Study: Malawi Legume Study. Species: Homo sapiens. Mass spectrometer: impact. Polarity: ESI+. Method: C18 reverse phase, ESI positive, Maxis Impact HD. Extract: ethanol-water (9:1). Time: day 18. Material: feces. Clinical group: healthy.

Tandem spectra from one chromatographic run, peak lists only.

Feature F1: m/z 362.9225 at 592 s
DOMINANT [> 50 %] at m/z 90.982	158.966	226.953.
MINOR [5–20 %] at m/z 108.985	159.971.
TRACE [≤ 5 %] at m/z 90.941	90.961	99.120	107.972	124.924	199.994	227.013	227.958	277.177	294.940	295.097	318.001	340.979	360.993	361.035	361.142	361.233.

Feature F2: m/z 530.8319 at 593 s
DOMINANT [> 50 %] at m/z 226.954.
MAJOR [20–50 %] at m/z 158.966.
MINOR [5–20 %] at m/z 90.982	362.933.
TRACE [≤ 5 %] at m/z 80.951	90.956	107.971	159.970	161.020	176.980	189.022	200.961	204.066	217.052	231.066	236.986	245.110	246.810	256.972	261.075	272.137	288.061	294.937	295.969	324.933	336.991	360.316	363.913	366.963	396.993	460.994	461.997	462.861	465.011	528.274	529.042.

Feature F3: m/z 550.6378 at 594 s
DOMINANT [> 50 %] at m/z 226.953	298.347.
MAJOR [20–50 %] at m/z 80.952	87.047	123.122	158.969	205.153	216.924	243.949	276.943	299.346	326.912	336.767	344.876	547.366	548.404.
MINOR [5–20 %] at m/z 107.969	140.979	174.957	216.885	227.857	247.958	281.139	294.936	296.324	303.030	312.887	349.000	351.003	412.874	413.252	414.921	419.010	423.951	465.998	509.378.

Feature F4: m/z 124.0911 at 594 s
DOMINANT [> 50 %] at m/z 124.091.
TRACE [≤ 5 %] at m/z 83.064.

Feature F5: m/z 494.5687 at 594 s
DOMINANT [> 50 %] at m/z 494.567.
MINOR [5–20 %] at m/z 80.952	90.982	158.969	226.955.
TRACE [≤ 5 %] at m/z 87.049	101.074	105.007	114.097	122.986	157.865	159.971	189.055	190.905	242.953	243.935	256.964	270.313	274.813	288.953	289.157	316.065	326.878	327.889	336.796	356.946	361.176	422.952	424.197	424.985	425.063	425.195	435.233	456.769	458.090	477.812.

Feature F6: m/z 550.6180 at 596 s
DOMINANT [> 50 %] at m/z 90.981	216.924	298.348	299.355.
MAJOR [20–50 %] at m/z 112.115	166.087	190.930	191.034	200.118	207.027	226.947	243.289	243.948	247.072	273.910	296.328	312.053	318.981	343.138	372.991	384.685	502.969	530.525	536.922	547.419	547.496.
MINOR [5–20 %] at m/z 80.952	158.965	219.101	263.262	282.897	284.817	327.011	346.995	490.993	503.940.

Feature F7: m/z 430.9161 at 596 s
DOMINANT [> 50 %] at m/z 226.952.
MAJOR [20–50 %] at m/z 90.982	158.969.
MINOR [5–20 %] at m/z 362.936.
TRACE [≤ 5 %] at m/z 119.011	192.904	193.008	198.981	213.075	226.870	226.914	227.959	239.202	254.992	260.947	292.962	294.941	296.970	311.296	364.980	365.227	387.140	428.299	429.284.

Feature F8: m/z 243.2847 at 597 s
DOMINANT [> 50 %] at m/z 85.107	107.974	243.288.
MAJOR [20–50 %] at m/z 86.106	113.141.
MINOR [5–20 %] at m/z 90.978	174.940	195.977	197.081	206.142.

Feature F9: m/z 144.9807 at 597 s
DOMINANT [> 50 %] at m/z 121.970.
MINOR [5–20 %] at m/z 131.967.
TRACE [≤ 5 %] at m/z 122.974	123.970	131.945.

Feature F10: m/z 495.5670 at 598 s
DOMINANT [> 50 %] at m/z 158.968	226.952	495.569.
MAJOR [20–50 %] at m/z 90.982.
MINOR [5–20 %] at m/z 120.989	167.126	190.905	191.018	226.912	227.964	239.992	244.847	294.938	326.878	357.976	394.399	444.305	492.391	493.244	493.555	494.009.
TRACE [≤ 5 %] at m/z 158.946	176.979	206.901	242.289	360.987	362.097	362.886	362.919	384.036	451.226	489.798	492.559.

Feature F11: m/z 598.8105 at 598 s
DOMINANT [> 50 %] at m/z 158.968	226.954	362.925.
MAJOR [20–50 %] at m/z 90.981	294.941.
MINOR [5–20 %] at m/z 82.060	125.140	161.023	195.974	200.958	226.886	232.890	287.754	297.014	297.139	302.095	309.278	312.326	325.040	327.122	328.314	339.310	359.988	365.024	392.945	413.156	430.904	430.990	464.911	488.931	528.960	533.966	535.054	538.427	580.950	597.301.

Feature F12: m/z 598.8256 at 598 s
DOMINANT [> 50 %] at m/z 226.952	362.922.
MAJOR [20–50 %] at m/z 90.982	158.965	294.937.
MINOR [5–20 %] at m/z 160.970	184.987	200.958	227.948	237.006	261.173	284.816	291.104	295.856	333.084	335.225	340.260	340.294	350.969	363.938	385.104	393.037	395.906	420.798	430.917	432.842	460.999	465.867	469.327	486.488	530.985	558.987	564.466	595.409	596.482	596.616.

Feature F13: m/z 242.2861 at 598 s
DOMINANT [> 50 %] at m/z 242.288.
MINOR [5–20 %] at m/z 107.973.
TRACE [≤ 5 %] at m/z 85.105	106.954	127.152	175.001	196.984	201.115	205.139	238.874.

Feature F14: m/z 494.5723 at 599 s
DOMINANT [> 50 %] at m/z 494.565.
MINOR [5–20 %] at m/z 90.983	158.967	226.953	362.927.
TRACE [≤ 5 %] at m/z 92.983	122.984	170.961	184.905	221.025	230.990	243.946	256.964	260.950	268.999	270.316	290.962	301.215	303.063	311.990	325.886	326.876	332.798	354.773	359.216	361.894	377.893	377.951	426.019	448.970	454.904	478.492	490.843	492.538.

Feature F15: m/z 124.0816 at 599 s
DOMINANT [> 50 %] at m/z 83.065.
MAJOR [20–50 %] at m/z 82.069	107.067.
MINOR [5–20 %] at m/z 84.057	84.087	108.049.

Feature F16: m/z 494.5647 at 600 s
DOMINANT [> 50 %] at m/z 494.566.
MINOR [5–20 %] at m/z 90.979	158.967	226.954.
TRACE [≤ 5 %] at m/z 85.107	132.988	165.018	179.079	216.916	226.873	251.009	261.124	288.122	288.971	292.965	294.932	299.007	326.882	327.881	336.799	360.049	362.914	416.973	421.750	426.225	426.898	426.930	427.122	430.924	447.173	447.229	489.805	491.883	492.551	492.796.

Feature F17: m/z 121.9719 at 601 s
DOMINANT [> 50 %] at m/z 121.971.
MINOR [5–20 %] at m/z 80.950	83.064.
TRACE [≤ 5 %] at m/z 79.056.

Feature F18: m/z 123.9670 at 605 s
DOMINANT [> 50 %] at m/z 83.066	123.966.
MAJOR [20–50 %] at m/z 79.058	82.069.

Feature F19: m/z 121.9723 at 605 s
DOMINANT [> 50 %] at m/z 121.970.
MINOR [5–20 %] at m/z 120.084.
TRACE [≤ 5 %] at m/z 106.071.

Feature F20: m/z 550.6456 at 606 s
DOMINANT [> 50 %] at m/z 298.349.
MAJOR [20–50 %] at m/z 99.084	140.962	216.920	226.956	296.337	299.355	548.234.
MINOR [5–20 %] at m/z 140.073	213.012	214.996	244.935	264.266	276.956	316.968	319.003	319.065	326.873	335.998	344.937	346.919	347.276	347.990	352.795	392.460	411.927	412.909	412.958	415.011	431.266	485.266	503.469	529.931	547.381	548.164	548.280.

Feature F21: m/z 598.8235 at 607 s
DOMINANT [> 50 %] at m/z 226.954	362.925.
MAJOR [20–50 %] at m/z 158.966.
MINOR [5–20 %] at m/z 90.980	216.914	227.958	228.998	258.895	263.958	281.123	294.938	295.944	301.293	326.879	332.291	336.926	368.957	430.900	460.943	484.890	498.821	531.431	557.007.
TRACE [≤ 5 %] at m/z 158.870	160.856	268.968	341.268	352.900	374.908	397.027	397.239	428.989	472.891	550.933	582.059	596.877.

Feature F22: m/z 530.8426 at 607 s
DOMINANT [> 50 %] at m/z 226.953.
MAJOR [20–50 %] at m/z 90.981	158.969.
TRACE [≤ 5 %] at m/z 187.898	190.908	195.980	200.950	216.928	226.892	230.980	243.942	256.966	261.144	269.972	294.938	306.047	306.950	322.966	323.171	326.986	328.963	333.324	336.927	341.106	345.908	345.941	347.978	362.936	379.034	404.918	414.773	442.072	464.963	490.998	492.997	528.435.

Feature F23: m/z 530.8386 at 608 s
DOMINANT [> 50 %] at m/z 226.954.
MINOR [5–20 %] at m/z 90.981	158.968	227.956.
TRACE [≤ 5 %] at m/z 80.953	82.943	94.060	120.989	169.166	210.057	226.906	227.789	244.963	256.967	258.952	262.854	276.945	294.945	295.023	296.685	300.900	304.915	324.885	324.958	326.944	328.981	362.922	372.928	393.057	394.182	396.068	451.003	462.012	462.930	503.012	510.974.

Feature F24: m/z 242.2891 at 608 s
DOMINANT [> 50 %] at m/z 242.288.
MINOR [5–20 %] at m/z 85.107.
TRACE [≤ 5 %] at m/z 90.988	91.055	107.974	152.981	176.035	186.100	202.996	218.998.

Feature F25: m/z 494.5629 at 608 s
DOMINANT [> 50 %] at m/z 494.566.
MINOR [5–20 %] at m/z 90.981	158.966	226.953.
TRACE [≤ 5 %] at m/z 159.007	165.031	172.992	188.039	228.961	243.933	246.150	270.319	286.971	294.934	298.970	315.966	324.836	326.877	326.981	343.033	358.941	363.766	414.242	414.970	428.935	429.031	445.016	450.991	454.966	460.421	461.764	492.553	493.033.

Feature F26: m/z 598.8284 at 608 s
DOMINANT [> 50 %] at m/z 226.957.
MAJOR [20–50 %] at m/z 158.967	294.938	362.924.
MINOR [5–20 %] at m/z 90.980	153.014	174.932	227.939	238.905	251.238	256.972	264.937	295.948	326.003	326.904	361.789	407.897	430.913	546.984	555.035	555.060	581.182.
TRACE [≤ 5 %] at m/z 245.959	294.893	328.981	330.001	336.934	345.184	392.934	430.074	461.041	462.869	463.974	482.936	532.997	596.394.

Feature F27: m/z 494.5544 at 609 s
DOMINANT [> 50 %] at m/z 90.981	158.968	226.955.
MAJOR [20–50 %] at m/z 158.899	187.048	190.970	218.919	362.925.
MINOR [5–20 %] at m/z 158.944	184.899	203.096	204.996	210.944	242.286	273.143	277.803	283.235	294.932	302.014	339.006	354.364	357.145	360.993	385.079	386.292	386.972	389.943	391.008	398.249	426.956	436.245	457.184	489.390	493.037.

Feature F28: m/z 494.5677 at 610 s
DOMINANT [> 50 %] at m/z 494.566.
MINOR [5–20 %] at m/z 158.967	226.954.
TRACE [≤ 5 %] at m/z 83.088	90.980	146.918	184.890	189.050	195.072	200.952	201.100	211.036	216.245	216.904	221.077	223.990	226.925	242.290	253.149	268.300	270.314	274.952	281.924	286.910	294.942	326.882	341.358	356.905	360.941	362.939	374.985	425.015	452.012	470.216	492.213	492.991.

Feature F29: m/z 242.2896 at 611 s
DOMINANT [> 50 %] at m/z 242.286.
MINOR [5–20 %] at m/z 107.970.
TRACE [≤ 5 %] at m/z 82.907	85.104	90.981	99.125	124.090	126.041	158.971	172.978	174.998	192.024	209.131.

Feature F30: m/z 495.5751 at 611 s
DOMINANT [> 50 %] at m/z 226.954	495.568.
MAJOR [20–50 %] at m/z 158.967.
MINOR [5–20 %] at m/z 90.980	91.005	144.907	226.927	227.958	240.270	257.033	326.874	361.008	362.923	428.259	430.908.
TRACE [≤ 5 %] at m/z 122.991	133.980	152.854	158.945	162.995	191.034	234.030	269.965	273.957	325.938	332.952	346.966	360.956	453.332	454.348	454.976	492.564	493.366	493.541.

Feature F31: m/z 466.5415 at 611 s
DOMINANT [> 50 %] at m/z 466.536.
MINOR [5–20 %] at m/z 226.956.
TRACE [≤ 5 %] at m/z 90.984	132.991	140.074	158.965	159.974	161.024	177.088	184.890	193.050	231.135	239.156	242.279	243.287	255.069	270.324	270.973	302.969	327.874	329.164	353.800	361.096	375.182	384.923	397.026	407.202	410.942	421.247	426.976.

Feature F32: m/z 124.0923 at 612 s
DOMINANT [> 50 %] at m/z 124.091.
TRACE [≤ 5 %] at m/z 83.062	84.046	84.060	101.953	107.062	115.971.

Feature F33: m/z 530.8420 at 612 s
DOMINANT [> 50 %] at m/z 226.953.
MAJOR [20–50 %] at m/z 90.983	158.966.
TRACE [≤ 5 %] at m/z 107.973	120.990	141.090	177.095	186.996	195.971	200.963	208.983	226.899	228.958	236.062	239.107	255.050	256.955	259.007	279.047	287.066	294.947	319.045	363.919	394.105	394.894	412.200	419.960	462.991	465.213	466.970	469.024	511.769	528.982	529.222	529.264	529.293.

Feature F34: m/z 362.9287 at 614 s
DOMINANT [> 50 %] at m/z 90.982	158.966	226.952.
MINOR [5–20 %] at m/z 296.156	361.144.
TRACE [≤ 5 %] at m/z 136.114	161.023	168.984	176.983	179.086	209.119	227.945	250.009	290.155	293.934	294.943	316.955	360.979	361.040	361.111.

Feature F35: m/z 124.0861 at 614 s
DOMINANT [> 50 %] at m/z 84.087.

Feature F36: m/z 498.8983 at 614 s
DOMINANT [> 50 %] at m/z 226.953.
MAJOR [20–50 %] at m/z 90.982	158.968	362.931.
MINOR [5–20 %] at m/z 495.569	496.573.
TRACE [≤ 5 %] at m/z 91.983	101.074	105.007	123.047	154.128	157.029	181.013	182.889	184.886	190.907	205.050	222.985	224.986	226.908	227.960	252.870	270.987	294.935	325.208	363.155	364.899	365.020	396.924	430.928	431.916	437.243	452.925	495.846	496.831	497.359.

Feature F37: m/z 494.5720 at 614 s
DOMINANT [> 50 %] at m/z 90.982	158.966	226.955.
MAJOR [20–50 %] at m/z 294.940	362.922.
MINOR [5–20 %] at m/z 119.015	159.808	218.916	223.953	235.167	256.973	260.863	261.033	268.835	283.040	290.966	326.844	358.951	359.162	425.015	426.885	427.097	430.930	465.776	492.564.

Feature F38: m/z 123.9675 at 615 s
DOMINANT [> 50 %] at m/z 83.065	123.969.
MAJOR [20–50 %] at m/z 107.065.

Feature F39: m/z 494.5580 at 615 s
DOMINANT [> 50 %] at m/z 90.982	158.967	226.954.
MAJOR [20–50 %] at m/z 120.989.
MINOR [5–20 %] at m/z 105.053	140.042	148.975	161.872	163.069	187.038	222.987	223.944	226.896	236.235	242.281	255.783	270.313	287.992	294.941	327.017	329.123	337.006	355.959	357.080	357.244	359.212	362.933	371.014	393.228	453.334	489.369	491.252	491.296	492.597.

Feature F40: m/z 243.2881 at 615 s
DOMINANT [> 50 %] at m/z 85.106	243.289.
MAJOR [20–50 %] at m/z 104.996	107.971	130.975	158.969.
MINOR [5–20 %] at m/z 82.952	90.984	123.082	145.094	177.016	203.097.
